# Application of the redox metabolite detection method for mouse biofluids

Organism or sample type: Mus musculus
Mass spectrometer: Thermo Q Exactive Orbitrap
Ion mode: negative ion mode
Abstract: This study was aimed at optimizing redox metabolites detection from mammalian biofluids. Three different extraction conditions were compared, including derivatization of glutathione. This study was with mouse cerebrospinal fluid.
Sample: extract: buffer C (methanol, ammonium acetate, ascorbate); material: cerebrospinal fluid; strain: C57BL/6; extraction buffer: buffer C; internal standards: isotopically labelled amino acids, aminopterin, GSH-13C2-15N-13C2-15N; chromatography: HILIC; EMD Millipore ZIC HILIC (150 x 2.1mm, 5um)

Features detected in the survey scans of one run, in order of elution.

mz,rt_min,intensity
200.957,16.78,2.1e4
133.066,16.80,2.7e4
112.040,16.83,2.7e4
165.997,16.83,2.5e4
163.113,16.83,2.5e4
169.087,16.85,3.6e4
212.002,16.85,3.0e4
394.851,16.85,2.8e4
255.919,16.85,2.5e4
221.182,16.85,2.3e4
152.989,16.85,2.1e4
141.056,16.85,2.0e4
394.965,16.88,1.4e5
332.062,16.88,8.3e4
278.998,16.88,3.7e4
163.025,16.88,2.3e4
201.113,16.88,2.1e4
96.960,16.88,1.9e4
123.056,16.90,3.3e4
166.066,16.90,2.3e4
212.075,16.90,2.1e4
129.019,16.93,1.9e5
137.024,16.93,4.0e4
134.047,16.95,3.9e4
351.057,17.00,8.5e4
235.121,17.00,3.9e4
125.097,17.03,2.0e4
436.827,17.03,2.0e4
224.083,17.08,3.8e4
123.009,17.08,2.3e4
134.047,17.08,2.2e4
336.868,17.11,4.5e4
351.057,17.12,5.0e4
76.970,17.13,1.6e5
112.999,17.13,2.7e4
394.851,17.16,2.1e4
74.025,17.16,2.0e4
185.118,17.18,3.7e4
200.957,17.18,2.1e4
131.035,17.21,5.6e4
127.999,17.21,2.8e4
143.035,17.21,2.2e4
134.973,17.21,2.2e4
134.047,17.23,2.8e4
198.990,17.26,2.6e4
169.098,17.26,2.1e4
169.087,17.28,3.6e4
128.035,17.31,1.8e5
76.970,17.31,1.6e5
96.977,17.31,6.5e4
167.038,17.31,2.5e4
173.118,17.31,2.0e4
153.092,17.33,2.4e4
187.061,17.33,2.1e4
125.097,17.33,2.0e4
351.057,17.36,3.6e4
123.902,17.36,2.3e4
127.999,17.38,2.2e4
211.134,17.38,2.2e4
113.036,17.41,2.3e4
123.045,17.41,2.3e4
329.925,17.43,3.8e4
151.051,17.43,2.7e4
125.061,17.43,2.3e4
351.057,17.48,5.5e4
332.062,17.48,3.1e4
175.033,17.48,2.2e4
220.936,17.51,2.5e4
166.023,17.53,2.0e4
147.030,17.56,1.9e5
80.965,17.56,1.7e5
105.019,17.56,1.5e5
99.009,17.56,1.4e5
93.019,17.56,4.0e4
111.009,17.58,1.9e5
314.886,17.58,9.7e4
96.977,17.58,5.8e4
134.047,17.58,2.5e4
351.057,17.61,5.6e4
177.029,17.61,4.8e4
332.063,17.61,3.7e4
395.969,17.61,3.0e4
153.031,17.61,2.2e4
111.028,17.63,2.4e4
169.087,17.66,3.5e4
221.118,17.66,1.9e4
90.971,17.68,1.9e5
251.947,17.68,3.0e4
134.047,17.68,3.0e4
157.909,17.68,2.7e4
288.895,17.68,2.5e4
252.944,17.68,2.3e4
410.836,17.68,2.1e4
394.965,17.71,1.5e5
156.908,17.71,8.0e4
332.063,17.71,3.8e4
157.051,17.71,2.7e4
306.985,17.71,2.1e4
364.991,17.71,2.1e4
166.044,17.71,2.0e4
